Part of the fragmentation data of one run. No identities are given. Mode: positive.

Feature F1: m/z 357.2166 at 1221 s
**s, >30%** 321.2404
**w, <10%** 62.9820, 85.9815, 89.9151, 142.9390, 337.3976, 339.2299, 339.2691

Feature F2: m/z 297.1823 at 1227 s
**s, >30%** 69.0700, 80.9480, 81.0701, 83.0858, 90.9769, 95.0857, 109.1014, 121.1015, 207.9523, 297.1853

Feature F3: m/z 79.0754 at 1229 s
**s, >30%** 61.0109, 63.9979
**w, <10%** 62.0187

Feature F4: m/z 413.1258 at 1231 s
**s, >30%** 413.1264
**m, 10-30%** 189.0163, 301.1414
**w, <10%** 80.9480, 171.0056, 301.0007, 329.0835, 341.2059, 345.2380, 381.1472

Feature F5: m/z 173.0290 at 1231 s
**s, >30%** 159.0134
**m, 10-30%** 144.9977, 173.0292
**w, <10%** 116.9664, 130.9821, 156.9979

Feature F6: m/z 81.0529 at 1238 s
**s, >30%** 81.0530
**m, 10-30%** 65.9937
**w, <10%** 54.0422, 63.0067, 64.0145, 79.0543

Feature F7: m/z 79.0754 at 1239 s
**s, >30%** 61.0108, 63.9979
**w, <10%** 62.0187

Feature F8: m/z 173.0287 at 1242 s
**s, >30%** 159.0134
**m, 10-30%** 144.9977, 173.0291
**w, <10%** 116.9664, 130.9820, 156.9977

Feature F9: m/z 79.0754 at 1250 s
**s, >30%** 61.0109, 63.9979
**w, <10%** 62.0187

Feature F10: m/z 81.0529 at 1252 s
**s, >30%** 81.0529
**m, 10-30%** 65.9937
**w, <10%** 63.0067, 64.0144, 79.0544

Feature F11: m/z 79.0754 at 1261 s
**s, >30%** 61.0109, 63.9979
**w, <10%** 62.0187

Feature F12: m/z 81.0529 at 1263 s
**s, >30%** 81.0530
**m, 10-30%** 65.9938
**w, <10%** 54.0423, 63.0067, 64.0145, 79.0545

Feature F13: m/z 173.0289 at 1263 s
**s, >30%** 159.0134
**m, 10-30%** 173.0291
**w, <10%** 116.9664, 130.9821, 144.9977, 156.9977

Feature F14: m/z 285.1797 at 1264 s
**s, >30%** 285.1810
**w, <10%** 183.9919

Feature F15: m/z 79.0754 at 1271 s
**s, >30%** 61.0109, 63.9979
**w, <10%** 62.0187

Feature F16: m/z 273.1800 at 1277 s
**s, >30%** 90.9769, 273.1811
**w, <10%** 95.0002, 129.0182, 255.1749

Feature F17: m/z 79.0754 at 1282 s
**s, >30%** 61.0109, 63.9979
**w, <10%** 62.0187

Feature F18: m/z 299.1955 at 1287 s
**s, >30%** 299.1965
**w, <10%** 57.0702, 90.9770

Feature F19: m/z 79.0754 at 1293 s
**s, >30%** 61.0109, 63.9979
**w, <10%** 62.0187

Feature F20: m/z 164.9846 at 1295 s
**s, >30%** 119.0191, 137.0297
**m, 10-30%** 101.0085, 133.0348
**w, <10%** 86.9929, 105.0035, 123.0141, 151.0455

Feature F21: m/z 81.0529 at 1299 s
**s, >30%** 81.0529
**m, 10-30%** 65.9937
**w, <10%** 54.0422, 63.0067, 64.0144, 79.0544

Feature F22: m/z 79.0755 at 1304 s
**s, >30%** 61.0109, 63.9980
**w, <10%** 62.0187

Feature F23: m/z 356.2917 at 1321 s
**s, >30%** 356.2866
**m, 10-30%** 208.9381
**w, <10%** 50.9078, 175.1252, 210.9419

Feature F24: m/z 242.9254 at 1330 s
**s, >30%** 106.9509
**m, 10-30%** 180.0633, 226.1426

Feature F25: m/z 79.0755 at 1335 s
**s, >30%** 61.0109, 63.9980
**w, <10%** 62.0187

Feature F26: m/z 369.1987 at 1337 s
**s, >30%** 301.2117
**m, 10-30%** 90.9768

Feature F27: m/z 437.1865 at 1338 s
**s, >30%** 90.9769, 301.2117

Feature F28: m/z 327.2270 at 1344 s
**s, >30%** 327.2275
**w, <10%** 50.9319, 57.0702, 75.1004, 89.0599, 95.0857, 119.9587, 129.9231, 159.1181, 226.8520

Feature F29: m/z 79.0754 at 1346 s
**s, >30%** 61.0109, 63.9979
**w, <10%** 62.0187

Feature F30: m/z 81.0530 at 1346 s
**s, >30%** 81.0530
**m, 10-30%** 65.9937
**w, <10%** 54.0422, 63.0067, 64.0145, 79.0544

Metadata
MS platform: Q Exactive HF
Sample: method: LC-HRMS Q Exactive HF, positive mode; setting: river, Luxembourg monitoring; material: river surface water; extract: solid-phase extraction (HLB disk), acetonitrile/water 10:90
Dataset: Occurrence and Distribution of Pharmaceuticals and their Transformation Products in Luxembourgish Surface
